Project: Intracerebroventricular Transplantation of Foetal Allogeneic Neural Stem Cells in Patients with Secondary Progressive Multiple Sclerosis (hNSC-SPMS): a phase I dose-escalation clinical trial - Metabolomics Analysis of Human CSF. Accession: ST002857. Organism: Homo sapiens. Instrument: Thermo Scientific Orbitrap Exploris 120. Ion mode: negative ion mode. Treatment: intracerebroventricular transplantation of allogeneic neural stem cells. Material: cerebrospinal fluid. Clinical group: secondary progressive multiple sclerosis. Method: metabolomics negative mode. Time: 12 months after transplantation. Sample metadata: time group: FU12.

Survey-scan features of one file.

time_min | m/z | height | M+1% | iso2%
0.07 | 155.0018 | 1.4e5 | - | -
0.07 | 93.0207 | 8.6e4 | - | -
0.09 | 155.0018 | 1.3e5 | - | -
0.11 | 93.0207 | 8.4e4 | - | -
0.12 | 94.9806 | 1.5e5 | - | -
0.13 | 93.0207 | 8.6e4 | - | -
0.14 | 87.0088 | 1.1e5 | - | -
0.16 | 93.0207 | 9.2e4 | - | -
0.17 | 155.0018 | 1.4e5 | - | -
0.19 | 87.0088 | 1.1e5 | - | -
0.20 | 93.0207 | 1.0e5 | - | -
0.22 | 117.9287 | 1.7e5 | - | -
0.24 | 93.0207 | 9.7e4 | - | -
0.25 | 117.9287 | 1.7e5 | - | -
0.25 | 115.0513 | 1.4e5 | - | -
0.29 | 87.0088 | 9.5e4 | - | -
0.29 | 126.9051 | 9.0e4 | - | -
0.30 | 68.0142 | 1.2e5 | - | -
0.33 | 117.9287 | 1.5e5 | - | -
0.33 | 68.0142 | 1.4e5 | - | -
0.33 | 93.0207 | 1.0e5 | - | -
0.35 | 126.9050 | 7.5e4 | - | -
0.39 | 117.9287 | 1.5e5 | - | -
0.39 | 97.0408 | 9.3e4 | - | -
0.39 | 126.9050 | 8.3e4 | - | -
0.40 | 93.0207 | 9.8e4 | - | -
0.40 | 132.9819 | 8.1e4 | - | -
0.40 | 126.9050 | 8.0e4 | - | -
0.41 | 87.0088 | 1.1e5 | - | -
0.42 | 93.0207 | 1.0e5 | - | -
0.43 | 187.0099 | 1.7e5 | - | -
0.43 | 115.0513 | 1.3e5 | - | -
0.46 | 93.0207 | 1.1e5 | - | -
0.48 | 93.0207 | 1.0e5 | - | -
0.49 | 97.0407 | 9.1e4 | - | -
0.50 | 117.9287 | 1.5e5 | - | -
0.53 | 86.0248 | 1.1e5 | - | -
0.54 | 325.0655 | 1.1e5 | - | -
0.55 | 216.8538 | 9.5e4 | - | -
0.55 | 244.9395 | 6.6e5 | - | -
0.55 | 200.9497 | 3.2e5 | - | -
0.55 | 156.9599 | 1.7e5 | - | -
0.55 | 245.9396 | 9.0e4 | - | -
0.55 | 113.0357 | 8.8e4 | - | -
0.55 | 627.2071 | 7.2e4 | 68 | -
0.55 | 149.0095 | 7.1e4 | - | -
0.56 | 101.0244 | 6.6e5 | 5 | -
0.56 | 215.5593 | 1.9e5 | 19 | -
0.56 | 432.1261 | 9.4e4 | - | -
0.56 | 87.0452 | 8.8e4 | - | -
0.56 | 129.0558 | 7.9e4 | - | -
0.56 | 118.9421 | 1.5e5 | - | -
0.56 | 401.0508 | 3.0e5 | - | -
0.56 | 461.1463 | 9.4e4 | 48 | -
0.56 | 403.0087 | 9.2e4 | - | -
0.57 | 184.9548 | 8.9e5 | 6 | 3
0.57 | 157.1234 | 1.3e5 | - | -
0.57 | 140.9650 | 1.0e5 | - | -
0.57 | 185.9550 | 9.7e4 | - | -
0.57 | 178.9507 | 8.2e4 | - | -
0.57 | 274.9723 | 7.7e4 | - | -
0.57 | 291.9449 | 7.0e4 | - | -
0.57 | 355.5768 | 6.7e4 | - | -
0.57 | 290.9451 | 6.6e5 | - | -
0.57 | 203.9474 | 4.2e5 | 10 | -
0.57 | 83.0251 | 4.2e5 | 6 | -
0.57 | 98.9559 | 4.1e5 | - | -
0.57 | 213.0017 | 2.9e5 | 6 | -
0.57 | 345.9046 | 2.2e5 | - | -
0.57 | 293.9429 | 1.7e5 | - | -
0.57 | 439.9640 | 1.6e5 | - | -
0.57 | 328.9427 | 1.2e5 | - | -
0.57 | 329.9405 | 1.0e5 | - | -
0.57 | 420.9938 | 8.8e4 | - | -
0.57 | 272.9344 | 7.6e4 | - | -
0.58 | 288.9875 | 1.1e6 | 8 | 3
0.58 | 246.9394 | 8.6e5 | 7 | 34
0.58 | 202.9496 | 5.0e5 | 5 | 37
0.58 | 310.9692 | 3.6e5 | - | -
0.58 | 196.8853 | 3.4e5 | - | -
0.58 | 273.0103 | 2.5e5 | - | -
0.58 | 85.0295 | 2.4e5 | - | -
0.58 | 247.9373 | 2.1e5 | - | -
0.58 | 254.9493 | 1.7e5 | - | -
0.58 | 438.9665 | 1.7e5 | - | -
0.58 | 326.9341 | 1.7e5 | - | -
0.58 | 292.9449 | 1.3e5 | - | -
0.58 | 405.0287 | 1.0e5 | - | -
0.58 | 442.8744 | 8.3e4 | - | -
0.58 | 121.0295 | 8.2e4 | - | -
0.58 | 366.8886 | 7.4e4 | - | -
0.58 | 87.0087 | 3.8e5 | - | -
0.58 | 344.9067 | 3.1e5 | - | -
0.58 | 346.9022 | 1.6e5 | - | -
0.58 | 147.0298 | 1.5e5 | - | -
0.58 | 406.9923 | 1.5e5 | - | -
0.58 | 168.9993 | 1.1e5 | - | -
0.58 | 536.9338 | 8.2e4 | - | -
0.59 | 248.9786 | 2.1e5 | - | -
0.59 | 196.9232 | 1.3e5 | - | -
0.59 | 266.9403 | 1.1e5 | - | -
0.59 | 304.9821 | 8.8e4 | - | -
0.59 | 136.8917 | 1.4e6 | - | -
0.59 | 283.9141 | 6.7e5 | - | -
0.59 | 254.9817 | 6.6e5 | - | -
0.59 | 435.0451 | 6.0e5 | 17 | -
0.59 | 135.8948 | 4.8e5 | - | -
0.59 | 101.0244 | 3.7e5 | - | -
0.59 | 264.9433 | 2.8e5 | - | -
0.59 | 137.8919 | 1.9e5 | - | -
0.59 | 217.0162 | 1.3e5 | - | -
0.59 | 181.9000 | 9.5e4 | - | -
0.59 | 336.8586 | 7.8e4 | - | -
0.60 | 237.0075 | 8.2e5 | - | -
0.60 | 260.0776 | 8.1e5 | - | -
0.60 | 285.0729 | 8.0e5 | 14 | -
0.60 | 161.0456 | 6.2e5 | - | -
0.60 | 216.9094 | 5.4e5 | - | -
0.60 | 206.8605 | 4.0e5 | - | -
0.60 | 481.6596 | 3.0e5 | - | -
0.60 | 293.0450 | 2.3e5 | - | -
0.60 | 188.8564 | 2.3e5 | - | -
0.60 | 156.9159 | 1.6e5 | - | -
0.60 | 170.8333 | 1.6e5 | - | -
0.60 | 302.0518 | 1.5e5 | - | -
0.60 | 170.8837 | 1.4e5 | - | -
0.60 | 294.9935 | 1.4e5 | - | -
0.60 | 189.8543 | 1.2e5 | - | -
0.60 | 330.8420 | 1.1e5 | - | -
0.60 | 261.0728 | 1.1e5 | - | -
0.60 | 180.9006 | 1.1e5 | - | -
0.60 | 98.9643 | 8.9e4 | - | -
0.60 | 170.9113 | 8.5e4 | - | -
0.60 | 282.9161 | 1.1e6 | 8 | -
0.60 | 98.9559 | 5.7e5 | - | -
0.60 | 133.0143 | 4.4e5 | - | -
0.60 | 132.9002 | 2.2e5 | - | -
0.60 | 599.1944 | 2.1e5 | 21 | -
0.60 | 289.0678 | 2.1e5 | - | -
0.60 | 78.9591 | 1.7e5 | - | -
0.60 | 93.0207 | 1.6e5 | - | -
0.60 | 207.0146 | 1.6e5 | - | -
0.60 | 302.0994 | 1.5e5 | - | -
0.60 | 299.0935 | 1.5e5 | - | -
0.60 | 199.8050 | 1.1e5 | - | -
0.60 | 271.0573 | 1.0e5 | - | -
0.60 | 154.9062 | 7.2e4 | - | -
0.60 | 209.0126 | 6.8e4 | - | -
0.60 | 154.9188 | 5.4e5 | - | -
0.60 | 174.0409 | 3.5e5 | - | -
0.60 | 210.0286 | 3.3e5 | - | -
0.60 | 145.0143 | 2.2e5 | - | -
0.60 | 158.9391 | 2.1e5 | - | -
0.60 | 290.0882 | 1.7e5 | - | -
0.60 | 188.0565 | 1.6e5 | - | -
0.60 | 268.8511 | 1.2e5 | - | -
0.60 | 91.0286 | 9.4e4 | - | -
0.60 | 97.9595 | 9.2e4 | - | -
0.60 | 236.0235 | 7.1e4 | - | -
0.60 | 192.8796 | 6.9e4 | - | -
0.61 | 87.0087 | 1.2e6 | - | -
0.61 | 202.0722 | 5.2e5 | - | -
0.61 | 209.0303 | 5.2e5 | - | -
0.61 | 242.0670 | 3.6e5 | - | -
0.61 | 146.0459 | 2.7e5 | - | -
0.61 | 558.1676 | 2.4e5 | 34 | -
0.61 | 189.0042 | 2.3e5 | - | -
0.61 | 189.4947 | 1.4e5 | - | -
0.61 | 221.0125 | 1.2e5 | - | -
0.61 | 482.1018 | 1.2e5 | - | -
0.61 | 72.9931 | 1.1e5 | - | -
0.61 | 261.0809 | 1.0e5 | - | -
0.61 | 85.0044 | 1.0e5 | - | -
0.61 | 162.0490 | 9.2e4 | - | -
0.61 | 238.0108 | 7.6e4 | - | -
0.61 | 85.0295 | 6.5e5 | - | -
0.61 | 205.0353 | 6.0e5 | - | -
0.61 | 285.9110 | 2.5e5 | - | -
0.61 | 130.9986 | 2.3e5 | - | -
0.61 | 208.8574 | 2.3e5 | - | -
0.61 | 189.0404 | 1.9e5 | - | -
0.61 | 195.8109 | 1.8e5 | - | -
0.61 | 423.0740 | 1.8e5 | - | -
0.61 | 128.0354 | 1.7e5 | - | -
0.61 | 154.9987 | 1.4e5 | - | -
0.61 | 355.0882 | 1.4e5 | - | -
0.61 | 99.0088 | 1.4e5 | - | -
0.61 | 721.1466 | 9.7e4 | - | -
0.61 | 140.9665 | 8.2e4 | - | -
0.61 | 180.9025 | 8.1e4 | - | -
0.61 | 233.0475 | 8.0e4 | - | -
0.61 | 153.8686 | 6.7e4 | - | -
0.62 | 164.8378 | 1.0e6 | - | -
0.62 | 284.9123 | 6.7e5 | 9 | 30
0.62 | 267.0722 | 6.1e5 | - | -
0.62 | 571.1116 | 5.3e5 | - | -
0.62 | 645.1304 | 3.7e5 | 57 | 60
0.62 | 231.0987 | 3.5e5 | - | -
0.62 | 259.0225 | 3.1e5 | - | -
0.62 | 178.9051 | 3.0e5 | - | -
